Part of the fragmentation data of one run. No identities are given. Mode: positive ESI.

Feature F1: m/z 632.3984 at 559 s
strong (>30%): 632.3969
weak (<5%): 226.9463 227.1955 228.2006 612.0466 630.7219

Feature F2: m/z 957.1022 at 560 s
strong (>30%): 957.0978
medium (5-30%): 90.9740 158.9621 200.9463 226.9449 546.8346 953.6770 954.6747
weak (<5%): 216.9154 227.2006 307.2543 310.9215 352.8941 378.9009 410.8611 420.8795 632.4051 889.6074

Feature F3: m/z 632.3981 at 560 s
strong (>30%): 632.3978
weak (<5%): 158.9593 226.9473 227.1971 294.8552 612.0481 612.3871

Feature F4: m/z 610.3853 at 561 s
strong (>30%): 610.3853
weak (<5%): 200.9475 227.1959

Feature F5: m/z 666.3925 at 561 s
strong (>30%): 200.9483 226.9472 632.3988 632.9001 633.4052 664.4294
medium (5-30%): 158.9615 190.9241 216.9200 227.1947 285.0009 311.2883 326.8999 336.9194 341.0054 355.0695 359.0219 610.3833 633.8967 645.4057 646.0623 663.4181

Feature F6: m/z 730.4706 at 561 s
strong (>30%): 730.4699
medium (5-30%): 158.9592 200.9461 216.9156 226.9462 320.8592 336.9212 388.8426 394.8769 610.3939 610.8914 698.9446 699.4331 727.4717 727.9592 728.4571
weak (<5%): 80.9468 90.9746 252.8710 264.9233 467.0903 632.8992

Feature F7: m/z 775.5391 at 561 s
strong (>30%): 775.5369
medium (5-30%): 158.9615 174.9525 200.9468 226.9450 232.9104 310.9219 336.9160 368.8818 378.9087 610.3828 610.8850 707.1471 773.4937
weak (<5%): 90.9752 300.8871 370.8727 388.8417 436.8647 467.0884 708.4578 771.9890

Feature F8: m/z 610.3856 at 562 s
strong (>30%): 610.3853
weak (<5%): 200.9478 227.1955 336.9201

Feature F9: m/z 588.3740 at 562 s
strong (>30%): 588.3724
weak (<5%): 227.1958 568.0182 568.3532

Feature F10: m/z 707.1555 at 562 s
strong (>30%): 707.1542
medium (5-30%): 158.9621 184.8845 200.9477 226.9475 336.9237 368.8783 676.4223 676.9231
weak (<5%): 174.9498 307.2480 368.7795 378.9001 446.8933 588.3729 588.8835 589.3741 610.3925 610.8978 660.0707 673.9120 705.4434

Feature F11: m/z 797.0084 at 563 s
strong (>30%): 797.0078
medium (5-30%): 647.3828 647.8867 648.3859 795.5024
weak (<5%): 158.9611 166.0885 200.9483 216.9166 218.9183 226.9481 252.8745 320.8581 336.9243 388.8436 394.8808 456.8308 588.8740 648.8846 774.4717 793.5151 794.5158

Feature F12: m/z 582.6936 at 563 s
strong (>30%): 227.1954 582.6974
medium (5-30%): 184.8859 200.9505 228.1990 244.8417 252.8712 310.8284 320.8571 377.2105 378.8258 497.3322
weak (<5%): 226.9445

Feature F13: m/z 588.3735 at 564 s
strong (>30%): 588.3731
weak (<5%): 227.1953

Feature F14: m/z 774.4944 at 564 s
strong (>30%): 774.4945
medium (5-30%): 200.9493 226.9465 625.3761 625.8753
weak (<5%): 90.9739 158.9581 174.9524 216.9185 232.9083 307.2565 310.9249 336.9206 362.9188 368.8806 436.8648 566.3543 566.8619 626.3787 771.4995 771.9822 772.5057

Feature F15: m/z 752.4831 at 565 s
strong (>30%): 752.4818
medium (5-30%): 603.3597 603.8606
weak (<5%): 120.9843 140.0642 158.9608 200.9478 216.9180 218.9171 226.9475 307.2549 336.9189 352.8936 404.9106 566.3591 566.8602 602.3437 604.3643 604.8606 749.4851 750.4421 750.9782

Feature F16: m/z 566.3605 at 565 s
strong (>30%): 566.3602
weak (<5%): 226.9455 227.1963

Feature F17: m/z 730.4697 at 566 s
strong (>30%): 730.4698
medium (5-30%): 581.3459 581.8480
weak (<5%): 158.9597 200.9492 216.9126 226.9476 252.8733 307.2587 320.8592 321.2320 326.8893 362.9143 388.8455 456.8289 566.3583 567.3606 582.3498 582.8563 710.7609 727.4366 728.4846

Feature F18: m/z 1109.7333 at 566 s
strong (>30%): 1109.7340
medium (5-30%): 226.9465
weak (<5%): 90.9753 140.0647 158.9587 200.9514 216.9165 227.1976 228.1989 336.9244 362.9202 426.8354 430.9102 436.8585 540.8766

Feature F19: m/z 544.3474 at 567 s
strong (>30%): 544.3468
weak (<5%): 227.1954

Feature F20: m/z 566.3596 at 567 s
strong (>30%): 566.3607
medium (5-30%): 158.9608 226.9463
weak (<5%): 90.9743 200.9519 226.8723 294.8578 310.3053 563.3627 564.5955

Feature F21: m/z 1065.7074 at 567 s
strong (>30%): 1065.7067
weak (<5%): 227.1960

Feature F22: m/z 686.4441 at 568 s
strong (>30%): 686.4434
medium (5-30%): 537.3231 537.8217
weak (<5%): 90.9755 158.9629 200.9497 216.9203 226.9464 307.2568 321.2317 538.3245 538.8231 544.3458 684.4448

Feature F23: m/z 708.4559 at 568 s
strong (>30%): 708.4567
medium (5-30%): 158.9615 200.9484 559.3320
weak (<5%): 216.9181 218.9140 226.9493 232.9038 234.9012 336.9161 409.2842 453.3092 497.3367 498.3475 541.3505 544.3470 544.8477 559.8397 560.3364 560.8370 706.4470 706.9461

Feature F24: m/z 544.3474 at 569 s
strong (>30%): 544.3459
weak (<5%): 158.9606 184.8862 200.9461 216.9164 226.8720 226.9472 252.8702

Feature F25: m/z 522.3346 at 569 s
strong (>30%): 522.3342
weak (<5%): 184.8837 227.1942 252.8711

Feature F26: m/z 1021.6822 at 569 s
strong (>30%): 1021.6812

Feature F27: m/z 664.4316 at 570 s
strong (>30%): 664.4300
medium (5-30%): 158.9611 200.9484 226.9465 515.3140 515.8145
weak (<5%): 190.9206 216.9171 252.8726 311.2872 320.8532 326.8932 336.9194 346.7812 352.9115 394.8775 453.3033 516.3077 551.3185 661.4533 662.4048 662.9200

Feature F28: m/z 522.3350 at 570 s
strong (>30%): 522.3340
weak (<5%): 80.9476 90.9747 158.9581 184.8856 216.9159 227.1946 252.8715

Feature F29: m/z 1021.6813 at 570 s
strong (>30%): 1021.6821
weak (<5%): 226.9459

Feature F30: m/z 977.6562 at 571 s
strong (>30%): 977.6565

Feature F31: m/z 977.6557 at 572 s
strong (>30%): 977.6561

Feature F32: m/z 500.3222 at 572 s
strong (>30%): 500.3219
medium (5-30%): 90.9748 158.9601 184.8859 226.9462 252.8687
weak (<5%): 227.1924 320.8474

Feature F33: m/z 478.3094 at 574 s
strong (>30%): 478.3096
medium (5-30%): 80.9452 140.0654 158.9653 184.8862 216.9197 218.9148

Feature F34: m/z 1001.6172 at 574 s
strong (>30%): 933.6305 934.6343
medium (5-30%): 935.6390 998.6976
weak (<5%): 226.9459 997.6949

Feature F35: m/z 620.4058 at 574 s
strong (>30%): 477.9794 539.9938 558.0048
medium (5-30%): 158.9608 216.9169 226.9459 269.9306 289.9409 333.9398 393.9610 413.9675 415.9668 455.9787 457.9709 475.9857 540.9969 620.4054
weak (<5%): 125.9892 186.9600 331.9469 351.9551 478.9746

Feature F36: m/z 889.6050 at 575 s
strong (>30%): 889.6052

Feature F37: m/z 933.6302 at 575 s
strong (>30%): 933.6293
weak (<5%): 200.9465 226.9470

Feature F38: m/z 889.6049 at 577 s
strong (>30%): 889.6053

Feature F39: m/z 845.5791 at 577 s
strong (>30%): 845.5793

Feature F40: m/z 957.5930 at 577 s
strong (>30%): 889.6036 890.6069 953.6741 954.6740
medium (5-30%): 158.9604 226.9460 845.5798 891.6129 955.6747 957.6046
weak (<5%): 200.9492 362.9203 378.9099 410.8550 846.5807 892.6235

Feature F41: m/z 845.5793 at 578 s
strong (>30%): 845.5800
weak (<5%): 845.9698 846.0685

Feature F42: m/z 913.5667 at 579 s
strong (>30%): 845.5783 846.5806
medium (5-30%): 847.5870 910.6482
weak (<5%): 909.6447

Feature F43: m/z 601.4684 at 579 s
strong (>30%): 158.9612 200.9482 226.9459 321.2320 601.4695
medium (5-30%): 90.9762 190.9160 216.9216 258.9073 284.8113 322.2340 326.8911 336.9199 394.8840 559.2800 598.3773 599.3881

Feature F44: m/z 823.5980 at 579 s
strong (>30%): 227.1955 821.5948
medium (5-30%): 216.9162 226.9465 228.1990 523.3516 823.5994
weak (<5%): 158.9618

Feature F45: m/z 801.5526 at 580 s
strong (>30%): 801.5531
weak (<5%): 801.9322

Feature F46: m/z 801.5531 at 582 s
strong (>30%): 801.5535
weak (<5%): 801.9326

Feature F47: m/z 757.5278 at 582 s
strong (>30%): 757.5273

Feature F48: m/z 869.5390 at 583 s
strong (>30%): 200.9474 226.9471 801.5554 802.5584 869.5489
medium (5-30%): 158.9617 216.9198 294.9340 326.8951 336.9196 352.8881 362.9183 394.8738 430.9034 462.8667 530.8434 803.5515 865.5472 865.6228 866.5673 866.6224 867.6387

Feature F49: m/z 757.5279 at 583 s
strong (>30%): 757.5285
weak (<5%): 757.8965 757.9917

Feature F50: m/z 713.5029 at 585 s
strong (>30%): 713.5020

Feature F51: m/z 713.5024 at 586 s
strong (>30%): 713.5026
weak (<5%): 713.8597

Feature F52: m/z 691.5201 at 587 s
strong (>30%): 227.1951
medium (5-30%): 158.9601 216.9177 226.9462 228.1979
weak (<5%): 200.9483

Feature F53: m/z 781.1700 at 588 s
strong (>30%): 781.1707
medium (5-30%): 226.9479
weak (<5%): 90.9737 158.9602 174.9474 200.9487 216.9195 218.9206 242.9364 310.8270 310.9169 336.9173 378.9055 388.8523 446.8072 514.7842 713.5067 714.5107 777.8142 779.1591 779.4968

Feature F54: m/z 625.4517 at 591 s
strong (>30%): 625.4510
medium (5-30%): 622.0143
weak (<5%): 158.9606 226.9458 393.9637 413.9676 455.9756 475.9853 477.9772 539.9946 558.0053 623.0190

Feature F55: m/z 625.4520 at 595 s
strong (>30%): 622.0162
medium (5-30%): 226.9469 539.9921 558.0038 623.0193 625.4507
weak (<5%): 216.9187 393.9637 475.9836 477.9768

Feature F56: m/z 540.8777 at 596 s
strong (>30%): 200.9468 256.2581 311.2890
medium (5-30%): 64.9760 90.9745 158.9606 226.9473 257.2639 274.2704 283.2559 284.2883 285.2903 312.2910
weak (<5%): 184.8820 226.8715 282.2702 336.9163 538.3333

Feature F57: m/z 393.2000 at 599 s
strong (>30%): 393.2003
medium (5-30%): 90.9741
weak (<5%): 158.9628 184.8815 186.8869 226.9476 391.2003

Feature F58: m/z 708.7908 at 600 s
strong (>30%): 200.9472
medium (5-30%): 90.9755 158.9582 174.9475 216.9325 218.9159 226.9445 232.9060 252.8693 310.9199 336.9166 368.8747 672.4224 689.4147 705.0965 705.4320 705.7783 706.4378 707.1340

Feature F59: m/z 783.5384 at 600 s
strong (>30%): 200.9473 226.9454 310.9192 783.5427
medium (5-30%): 90.9741 158.9600 174.9495 216.9186 218.9153 242.9328 252.8707 320.8552 336.9217 378.9053 446.8922 447.8918 514.8829 758.1414 780.5002 780.9663 781.1707 781.4891

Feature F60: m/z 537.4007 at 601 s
strong (>30%): 200.9473 537.4014
medium (5-30%): 64.9770 216.9167 226.9473 256.2569 283.2563 284.2860 311.2882
weak (<5%): 90.9739 102.0899 128.9490 184.8844 226.8710 257.2524 282.2670 336.9195 535.3041

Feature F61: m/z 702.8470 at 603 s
strong (>30%): 226.9462
medium (5-30%): 90.9741 158.9600 200.9477 216.9153 227.9503 362.9177 430.9023 699.4481 699.9523 700.4409
weak (<5%): 294.9317 683.4124 683.7502

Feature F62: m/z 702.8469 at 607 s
strong (>30%): 226.9460
medium (5-30%): 90.9749 158.9601 200.9479 227.9465 294.9344 362.9187 430.9023 700.4546 700.9519
weak (<5%): 699.4564 699.9486

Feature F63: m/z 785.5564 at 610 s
strong (>30%): 785.5535
medium (5-30%): 90.9733 158.9579 200.9458 216.9169 226.9432 242.9361 310.9198 320.8556 378.9065 446.8956 514.8801 783.1625 783.5024
weak (<5%): 174.9450 336.9129 352.8830 430.8990 582.8601 763.1195 782.1510 782.4750

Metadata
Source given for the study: Marine Sediment
MS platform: impact
Method: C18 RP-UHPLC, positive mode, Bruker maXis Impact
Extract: 50% methanol
Material: marine reef sediment
Dataset: SEED Sediment Samples Dec 2018
